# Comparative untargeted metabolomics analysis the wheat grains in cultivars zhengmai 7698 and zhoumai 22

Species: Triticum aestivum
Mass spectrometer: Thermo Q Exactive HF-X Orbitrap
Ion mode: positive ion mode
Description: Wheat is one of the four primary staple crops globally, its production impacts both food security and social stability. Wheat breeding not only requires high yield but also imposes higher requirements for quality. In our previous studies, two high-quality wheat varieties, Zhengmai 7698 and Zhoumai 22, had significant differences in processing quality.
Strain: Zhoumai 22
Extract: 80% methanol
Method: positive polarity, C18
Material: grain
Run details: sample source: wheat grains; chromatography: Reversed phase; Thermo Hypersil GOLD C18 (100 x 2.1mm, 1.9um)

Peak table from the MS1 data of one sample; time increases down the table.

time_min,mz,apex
7.96,373.0969,4.5e6
7.97,447.1011,9.5e6
7.97,399.7696,7.0e6
7.97,299.3058,4.4e6
7.97,403.2326,4.2e6
7.99,242.2843,8.4e6
8.00,507.3084,7.2e6
8.02,249.1826,1.8e7
8.03,427.3572,6.0e6
8.04,334.2352,5.6e6
8.04,358.1641,4.4e6
8.05,415.2821,6.8e6
8.06,397.2932,4.7e6
8.07,848.5384,4.8e6
8.08,738.5488,1.5e7
8.09,449.3391,1.1e7
8.09,437.3028,7.3e6
8.09,272.1986,5.9e6
8.09,629.4026,5.5e6
8.09,762.9850,4.3e6
8.09,214.2167,4.2e6
8.10,335.2193,2.4e7
8.10,181.0384,1.7e7
8.10,322.2718,1.7e7
8.10,396.2805,6.3e6
8.11,357.2012,4.8e6
8.12,405.2612,2.4e7
8.12,361.2349,1.8e7
8.12,569.3451,6.8e6
8.12,537.3386,5.5e6
8.13,226.2167,2.8e7
8.13,449.2875,1.9e7
8.13,493.3134,1.1e7
8.13,396.4565,6.7e6
8.14,403.2457,5.0e6
8.16,598.4160,1.3e7
8.16,771.4080,4.5e6
8.17,309.2401,5.6e6
8.17,423.2837,5.1e6
8.17,255.2320,4.4e6
8.18,455.2404,2.2e7
8.18,183.0629,8.9e6
8.19,317.1149,2.9e7
8.19,293.2088,1.6e7
8.19,537.3562,1.5e7
8.19,307.2609,5.1e6
8.19,331.2239,4.5e6
8.19,183.1382,3.9e6
8.20,325.1626,1.2e7
8.20,297.2425,6.5e6
8.20,583.3609,4.8e6
8.21,358.1642,1.1e7
8.21,353.2684,1.1e7
8.21,251.2371,4.0e6
8.22,298.2741,1.2e7
8.22,336.2303,8.3e6
8.22,351.2506,6.8e6
8.22,367.2147,4.5e6
8.22,261.2215,4.4e6
8.22,342.2099,3.7e6
8.23,322.2718,1.7e7
8.23,315.1930,1.5e7
8.23,280.2636,1.5e7
8.23,311.2581,4.0e6
8.24,214.2167,1.5e7
8.24,236.1986,9.8e6
8.24,267.1932,9.7e6
8.24,289.1751,4.1e6
8.24,420.2145,3.9e6
8.24,439.3188,3.8e6
8.25,397.2930,6.9e6
8.26,364.2820,1.2e7
8.29,276.2323,1.1e7
8.30,407.2404,4.2e6
8.31,625.3194,1.1e7
8.31,351.2208,6.4e6
8.32,367.2605,4.4e6
8.33,341.2064,1.9e7
8.33,369.2310,1.2e7
8.33,411.2093,8.7e6
8.33,479.1969,6.7e6
8.33,405.1924,5.4e6
8.33,394.3292,4.5e6
8.33,367.2142,4.4e6
8.34,337.2049,2.7e7
8.34,483.2716,2.3e7
8.34,263.2370,1.5e7
8.34,279.2319,1.5e7
8.34,299.2580,8.8e6
8.34,245.2265,5.3e6
8.35,437.3026,6.0e6
8.36,308.2948,5.1e6
8.39,378.3447,1.4e7
8.40,220.9347,1.0e7
8.40,297.2424,9.1e6
8.40,355.1525,8.3e6
8.40,165.0609,5.0e6
8.42,366.2614,8.0e6
8.42,314.2089,5.4e6
8.43,789.3876,1.3e7
